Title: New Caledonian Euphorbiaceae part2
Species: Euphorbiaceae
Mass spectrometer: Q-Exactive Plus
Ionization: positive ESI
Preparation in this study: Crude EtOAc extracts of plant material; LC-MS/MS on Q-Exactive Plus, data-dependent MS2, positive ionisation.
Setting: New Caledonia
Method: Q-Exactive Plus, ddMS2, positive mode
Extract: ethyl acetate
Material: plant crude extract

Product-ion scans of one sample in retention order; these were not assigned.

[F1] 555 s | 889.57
532.242 100
531.239 62
560.237 50
504.247 35
592.263 34
516.247 34
533.245 30
486.239 27
559.233 25
503.243 25
550.253 25
515.243 21
591.259 18
549.247 18
485.233 17
561.239 17
610.273 13
522.262 12
551.257 11
593.266 11
505.253 11
476.212 11
542.225 9
517.251 9
609.269 8
521.260 7
460.221 7
514.232 7
477.216 6
475.206 6
487.240 6
478.226 6
459.216 6
69.070 5
611.277 5
548.239 5

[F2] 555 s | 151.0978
151.098 100
111.079 74
110.072 50
124.087 18
109.076 17
134.071 12
68.050 11
69.045 10
67.030 10
83.061 10
135.092 6
84.056 6
82.066 6
95.061 5
97.076 5
68.033 5
56.050 4
122.072 3
107.061 3
123.091 3
81.045 3
58.066 3
93.045 3
123.081 3
94.065 3
70.066 3
112.083 2
59.061 2
85.076 2
95.086 2
133.076 2
98.071 2
108.056 2
111.055 2

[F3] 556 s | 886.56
531.239 100
559.234 52
503.244 38
591.260 34
515.244 32
549.249 24
485.233 22
547.233 14
609.270 12
521.260 11
548.240 10
475.210 10
541.223 8
459.216 7
486.202 5
477.224 5
513.228 5
607.255 5
502.236 4
608.262 4
550.256 4
579.260 4
69.070 3
504.253 3
484.225 3
536.240 3
501.228 3
535.227 3
452.220 3
492.255 3
577.244 2
420.230 2
590.251 2
460.225 2

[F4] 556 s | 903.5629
538.257 100
503.244 75
537.250 73
565.245 68
521.255 39
547.234 24
566.248 21
504.248 20
539.261 19
493.263 15
607.255 14
465.228 13
466.236 10
522.259 10
581.276 10
494.266 9
548.239 9
625.265 8
451.212 7
523.234 7
477.271 6
579.262 5
492.216 5
606.248 5
64.040 5
520.247 4
491.202 4
519.238 4
502.234 3
608.261 3
69.071 3
476.261 3
501.229 3
509.216 3
626.271 2
582.276 2

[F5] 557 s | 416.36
151.075 100
191.107 22
177.091 18
150.068 15
57.071 12
152.079 11
71.086 9
149.096 8
163.075 5
205.122 5
85.102 5
95.086 4
135.080 4
69.070 4
416.364 3
178.094 3
83.086 3
161.096 3
192.110 3
81.070 3
165.091 2
175.112 2
123.081 2
187.112 2
97.102 2

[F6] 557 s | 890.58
532.242 100
533.245 94
561.240 51
560.237 49
516.247 41
504.247 39
531.239 36
505.251 32
517.251 32
593.266 31
486.238 28
550.252 28
551.257 28
592.263 28
487.245 23
534.249 20
515.242 20
503.243 16
559.233 16
611.276 15
610.272 15
562.244 14
485.232 14
549.245 12
522.262 12
476.212 11
523.266 11
460.220 10
543.230 10
552.262 9
591.259 9
477.213 9
542.227 8
594.270 8
514.233 8
518.253 7

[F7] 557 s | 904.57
538.256 100
503.244 61
537.250 61
565.245 54
539.260 41
566.248 35
504.248 35
521.255 35
547.234 20
522.258 18
548.238 14
493.265 14
466.234 13
465.229 12
607.254 12
494.267 12
477.269 7
581.275 7
567.252 7
608.259 6
451.214 6
492.217 6
523.237 6
625.267 5
540.264 5
505.253 5
579.261 5
520.245 5
582.279 5
491.202 5
467.240 4
626.268 4
606.247 4
452.218 4
69.070 3
495.270 3

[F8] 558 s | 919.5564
311.294 100
547.234 77
503.249 68
519.241 63
536.243 61
563.229 56
537.251 55
607.255 48
535.233 41
517.227 38
641.257 38
565.250 32
553.251 31
581.234 29
579.259 27
548.244 27
501.226 26
69.071 26
613.267 24
267.150 24
591.223 23
598.236 21
552.258 20
268.155 20
518.225 20
597.234 19
545.217 19
475.213 19
623.248 18
491.201 18
489.225 17
463.211 17
580.246 17
477.224 17
520.237 16
534.222 16

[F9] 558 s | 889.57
532.242 100
531.239 54
560.237 53
516.247 34
504.248 32
533.245 31
592.263 30
559.234 27
550.253 27
486.239 23
515.243 23
503.244 21
549.248 18
485.233 17
561.240 17
591.260 16
610.273 13
551.257 12
593.266 12
522.262 11
505.252 11
476.211 10
517.251 10
609.268 9
542.227 8
460.220 8
521.259 7
487.240 6
514.233 6
475.206 6
477.215 6
69.070 5
611.277 4
478.227 4
536.237 4
548.239 4

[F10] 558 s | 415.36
151.075 100
150.068 29
191.107 26
177.091 16
57.071 12
71.086 9
149.096 8
163.075 7
205.122 5
152.081 5
85.102 5
135.081 4
69.070 4
95.086 3
161.096 3
83.086 3
81.070 2
187.112 2
173.096 2

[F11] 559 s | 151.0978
151.098 100
111.079 74
110.072 51
109.076 19
124.087 18
69.045 12
68.050 12
134.071 12
67.030 11
83.061 10
123.081 10
84.056 7
95.086 6
82.066 6
97.076 6
122.071 5
68.033 5
135.092 5
95.061 4
93.045 4
123.092 4
70.066 3
81.045 3
107.061 3
56.050 3
59.061 3
108.056 3
94.066 3
58.066 3
112.083 2
85.076 2
67.055 2
105.070 2
133.076 2
96.081 2
93.070 2

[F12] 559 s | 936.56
565.245 100
519.242 72
566.249 57
491.202 52
623.251 45
492.211 43
564.236 39
551.231 35
503.239 35
493.221 34
520.244 32
563.231 31
501.231 29
536.245 28
537.252 28
624.255 26
535.239 23
521.219 22
504.243 21
505.230 20
595.258 20
69.071 20
552.232 20
267.148 20
517.225 19
550.223 18
494.231 18
609.234 17
253.133 17
268.155 16
547.230 16
502.229 15
538.222 15
518.226 14
522.221 14
579.231 14

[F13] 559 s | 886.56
531.239 100
559.234 53
503.244 34
515.244 33
591.260 33
549.250 24
485.234 22
609.270 12
521.260 11
475.211 10
541.223 9
548.241 8
459.217 7
547.233 7
486.203 6
513.229 5
477.225 5
550.257 4
502.237 4
69.071 3
536.241 3
608.262 3
484.226 3
492.255 3
577.244 3
504.255 2
420.231 2
535.230 2
487.248 2
607.256 2
590.252 2
579.261 2

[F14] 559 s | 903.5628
538.257 100
565.245 76
537.250 73
503.245 71
521.255 43
547.234 26
566.248 23
504.249 20
607.255 18
539.260 18
493.265 15
465.228 11
519.240 11
466.235 10
548.239 9
522.259 9
492.206 9
581.278 9
625.266 9
494.269 8
491.203 8
523.234 7
64.044 7
520.246 7
579.262 7
501.230 7
477.271 6
451.213 6
606.248 6
69.070 4
502.238 4
83.086 3
575.229 3
608.257 3
509.222 3
534.225 3

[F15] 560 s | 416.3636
151.076 100
150.068 28
191.107 26
177.091 13
152.079 10
416.365 8
205.123 5
57.071 5
163.076 4
71.086 3
192.110 3
164.083 3
85.102 3
135.081 3
149.097 2
69.071 2
95.086 2

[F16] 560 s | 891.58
533.246 100
534.249 64
532.243 60
561.240 54
562.243 39
517.251 33
505.251 32
593.268 28
516.247 28
560.237 28
504.247 28
551.256 26
594.270 26
487.244 24
552.260 23
550.253 22
518.254 21
486.238 20
531.240 18
506.254 18
592.263 16
488.251 15
611.277 14
515.242 14
535.254 12
477.215 11
523.268 10
503.243 10
522.263 9
612.280 9
485.232 8
543.230 8
478.220 8
476.209 8
461.223 7
559.235 7

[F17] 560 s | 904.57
538.257 100
503.244 64
537.250 62
565.245 61
539.261 44
566.248 38
504.248 35
521.255 35
547.234 23
522.259 20
548.238 15
493.268 14
607.254 14
466.235 13
465.229 13
520.244 11
608.257 10
494.270 10
492.204 9
625.266 9
519.243 8
567.253 8
581.277 7
491.203 7
451.213 7
477.270 7
523.233 7
549.245 6
626.269 5
579.261 5
505.253 5
501.229 5
502.238 5
69.070 5
606.248 5
582.285 4

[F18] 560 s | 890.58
532.243 100
533.246 99
561.240 53
560.237 52
504.248 37
516.247 37
531.240 36
517.251 35
593.267 33
592.263 32
550.253 30
505.251 30
486.238 28
551.257 27
534.249 22
487.246 21
515.242 20
503.243 17
559.234 17
485.233 15
522.262 14
549.247 13
610.273 13
611.276 12
476.212 12
477.214 12
562.243 12
523.267 11
594.269 10
591.260 9
542.227 9
543.230 9
460.220 9
461.225 9
552.260 8
518.253 7

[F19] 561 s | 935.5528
565.245 100
519.241 62
491.200 41
623.250 38
551.229 33
492.213 31
503.241 29
563.231 29
501.234 28
493.223 27
564.237 25
566.250 22
537.216 22
547.233 20
521.220 18
595.260 18
517.225 17
536.246 16
624.256 16
520.247 16
579.223 16
69.071 16
550.222 15
267.149 15
552.234 15
535.242 15
609.229 13
605.239 13
253.134 13
518.233 12
83.086 12
505.229 12
311.296 11
608.227 11
545.215 10
534.219 10

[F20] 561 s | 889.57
532.243 100
531.239 60
560.237 52
516.247 36
504.248 35
592.264 33
533.246 32
559.234 29
550.253 28
486.239 23
515.244 23
503.243 22
549.248 21
485.233 19
561.241 18
591.260 18
610.275 13
593.267 12
476.212 11
522.263 11
517.251 10
551.259 10
505.253 10
542.226 9
460.220 9
609.270 8
521.261 7
514.233 7
477.217 6
475.206 6
487.240 6
541.222 5
69.071 5
611.278 5
548.240 5
536.238 5

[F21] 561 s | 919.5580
547.236 100
607.256 62
563.229 53
503.250 50
311.294 45
641.260 41
613.265 38
579.263 35
548.241 34
535.237 33
517.227 33
519.243 29
267.149 27
591.223 26
553.249 25
536.240 24
545.218 24
268.157 23
501.229 23
581.240 22
623.252 22
69.071 22
598.242 21
253.133 21
597.237 21
239.155 19
507.192 19
549.244 18
269.165 18
564.234 17
608.267 17
537.244 16
266.140 16
83.086 16
595.256 15
491.202 15

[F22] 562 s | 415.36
151.076 100
191.107 27
150.068 23
177.091 16
152.083 6
205.123 5
57.071 5
71.086 5
163.075 3
149.096 3
135.081 3
69.071 3
95.086 3
85.102 2
164.084 2
400.168 2

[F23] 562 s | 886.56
531.239 100
559.234 52
503.244 36
591.260 33
515.244 32
549.250 24
485.234 23
609.270 12
521.260 12
547.233 11
475.211 10
548.241 9
541.223 9
459.217 7
486.203 5
513.229 5
477.225 4
550.257 4
502.236 4
536.241 3
579.261 3
607.255 3
484.226 3
69.071 3
504.253 3
608.262 3
420.230 3
577.245 3
492.254 3
501.228 3
487.248 3
535.229 2
590.253 2

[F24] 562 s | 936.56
565.245 100
519.241 67
566.249 51
491.202 45
492.211 40
623.252 39
493.224 33
283.263 32
311.295 32
551.230 31
552.234 30
624.255 29
501.231 29
564.237 29
520.244 27
503.252 27
563.228 24
537.237 24
535.239 23
536.246 23
518.231 22
69.071 20
521.217 18
547.239 18
253.134 18
502.234 18
505.225 17
517.225 16
267.149 16
550.222 15
609.232 15
268.156 14
595.259 13
579.221 13
494.231 13
538.210 12

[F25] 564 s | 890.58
532.242 100
533.245 98
561.240 54
560.237 50
504.248 38
531.239 38
516.247 38
593.266 34
517.250 32
550.252 29
505.251 29
486.238 29
551.257 28
592.263 27
534.248 22
487.245 22
515.242 19
503.243 18
559.234 16
611.276 14
562.243 13
549.247 13
485.234 13
522.263 12
476.211 12
477.215 12
610.273 11
523.267 10
594.269 9
591.259 9
552.262 9
542.226 8
460.219 8
543.230 8
461.225 7
506.257 7

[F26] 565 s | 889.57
532.242 100
531.239 55
560.237 55
516.247 34
504.248 32
533.246 31
592.263 29
559.234 28
550.253 25
486.239 24
515.244 23
503.243 20
549.248 18
485.233 17
561.240 17
591.260 15
610.274 13
593.266 13
551.257 12
522.262 11
517.251 10
476.212 10
505.253 10
542.226 9
460.219 8
477.218 7
609.270 7
521.260 7
475.208 6
514.232 6
611.277 6
487.240 5
487.215 5
478.226 5
541.223 5
459.215 5

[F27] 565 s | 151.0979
151.098 100
111.079 73
110.072 51
109.076 17
124.087 16
134.071 13
68.050 11
69.045 10
83.061 9
67.030 8
84.056 7
82.066 5
135.092 5
97.076 5
122.072 5
95.061 5
123.092 4
68.033 3
107.061 3
56.050 3
81.045 3
94.065 3
112.083 3
93.045 3
58.066 2
70.066 2
85.077 2
108.056 2
133.076 2
59.061 2

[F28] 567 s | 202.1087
161.082 100
202.109 19
120.056 16
162.089 6
134.071 6
93.045 6
179.093 6
79.029 5
95.086 5
147.117 4
121.064 4
175.098 4
133.101 4
119.061 3
107.086 3
145.101 3
119.086 3
95.061 2
105.070 2
109.101 2
159.116 2
102.092 2
161.132 2
68.050 2
81.070 2

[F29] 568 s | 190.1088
149.082 100
190.108 87
148.087 74
107.061 48
150.090 46
163.098 30
122.071 27
173.082 27
95.086 23
108.056 23
80.050 22
133.101 21
121.101 18
109.076 18
67.030 18
110.072 17
111.080 15
107.086 15
119.086 15
167.007 15
135.117 14
147.116 13
66.035 12
147.066 11
81.070 11
95.061 10
81.045 10
109.101 10
93.070 10
136.087 9
132.055 9
105.070 9
124.087 9
134.072 8
150.102 8
121.076 8

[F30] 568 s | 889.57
532.242 100
531.239 52
560.237 47
504.248 34
516.247 31
533.245 29
592.262 28
559.234 27
550.253 23
515.243 22
486.240 22
503.244 20
591.260 18
549.247 18
485.233 17
561.240 17
610.274 12
517.251 11
593.265 11
522.263 11
476.211 10
505.253 9
460.221 9
551.258 8
542.226 8
609.270 7
514.232 7
477.218 7
521.257 6
475.207 6
478.227 5
69.070 5
487.238 5
487.213 5
459.214 4
541.222 4

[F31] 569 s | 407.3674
95.086 100
109.101 70
121.101 66
107.086 51
81.070 49
189.164 45
203.179 43
147.117 39
123.117 38
135.117 37
133.101 33
163.148 32
137.132 32
161.133 30
119.086 29
69.070 28
175.148 27
149.133 26
215.180 24
283.242 24
177.164 24
407.368 23
93.070 20
159.117 19
173.132 19
83.086 18
201.164 18
105.070 16
145.101 16
217.196 14
229.195 14
187.148 13
111.117 13
191.179 12
269.226 11
255.210 11

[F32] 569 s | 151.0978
151.098 100
111.079 80
110.072 48
124.087 17
109.076 17
68.050 12
134.071 11
83.061 9
67.030 9
69.045 9
84.056 7
135.092 6
82.066 6
97.076 6
95.061 5
68.033 5
122.071 4
123.092 3
93.045 3
107.060 3
94.065 3
70.066 3
112.082 3
56.050 3
81.045 3
58.066 3
59.061 2
85.077 2
108.056 2
95.086 2
133.076 2

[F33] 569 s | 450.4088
450.409 100
378.315 18
379.319 12
380.322 2
134.096 2
316.796 1
57.071 1
322.253 1
334.809 1
306.812 1
190.159 1
95.086 1

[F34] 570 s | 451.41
451.412 100
379.319 20
316.797 8
380.322 6
306.812 6
334.808 5
134.096 4
378.316 4
57.071 3
190.159 2
322.253 2
283.820 2
289.809 1
379.805 1
89.060 1
361.795 1
323.815 1
305.801 1
224.898 1
71.086 1

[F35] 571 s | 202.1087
161.082 100
202.109 17
120.056 17
162.088 7
93.045 6
134.071 5
121.064 5
179.093 5
79.030 5
175.097 4
119.060 3
68.050 3
95.061 3
145.101 3
102.092 2

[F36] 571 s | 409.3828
95.086 100
137.132 85
81.070 69
109.101 42
338.248 32
123.117 30
135.117 26
149.132 22
121.101 22
107.086 21
57.071 19
298.216 19
69.071 17
133.101 13
83.086 12
163.148 11
119.086 11
147.116 10
93.070 10
215.179 10
161.132 9
175.148 9
189.163 8
229.195 8
67.055 7
105.070 7
97.101 7
177.164 7
339.252 7
203.180 6
257.227 6
187.148 6
201.164 6
191.179 5
138.136 5
173.132 5

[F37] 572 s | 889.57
532.242 100
531.239 54
560.237 51
504.247 35
516.247 35
592.263 31
533.245 31
559.233 28
486.239 27
550.253 25
503.243 24
515.243 22
549.247 20
485.233 17
561.240 16
591.260 16
610.274 14
551.260 12
593.266 10
517.252 10
522.263 10
475.210 10
476.210 10
505.255 9
542.228 9
460.221 8
477.215 7
609.269 7
514.233 7
521.258 7
69.071 6
487.239 6
487.216 5
548.236 5
611.274 5
534.250 5

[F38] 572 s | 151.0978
151.098 100
111.079 75
110.072 52
109.076 17
124.087 16
134.071 14
68.050 11
69.045 10
67.030 10
83.061 10
84.056 7
135.092 7
97.076 5
82.066 5
95.061 5
68.033 5
122.071 4
107.061 4
56.050 3
123.092 3
112.083 3
81.045 3
94.066 3
95.086 3
58.066 3
70.066 3
93.045 2
108.057 2
123.081 2
59.061 2
85.077 2
81.070 2
133.076 2
98.071 2

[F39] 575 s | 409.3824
95.086 100
137.132 93
81.070 66
109.101 44
123.117 30
135.117 26
121.101 25
149.132 21
107.086 18
69.070 15
147.117 12
133.101 12
161.132 12
163.148 11
93.070 10
57.071 10
83.086 10
203.180 10
119.086 10
67.055 9
215.180 9
189.164 9
229.195 9
175.148 9
217.195 6
409.382 6
257.226 6
191.179 6
177.164 6
187.148 6
105.070 6
97.101 5
201.163 5
271.241 5
138.136 5
141.054 5

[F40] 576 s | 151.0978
151.098 100
111.079 75
110.072 51
124.087 17
109.076 17
134.071 11
69.045 11
68.050 11
67.030 10
83.061 9
84.056 7
135.092 6
82.066 5
97.076 5
95.061 5
122.071 5
68.033 5
123.092 4
94.066 3
93.045 3
70.066 3
107.061 3
59.061 3
56.050 3
81.045 3
112.083 3
133.076 3
95.086 2
123.080 2
58.066 2
108.056 2
111.055 2
96.081 1
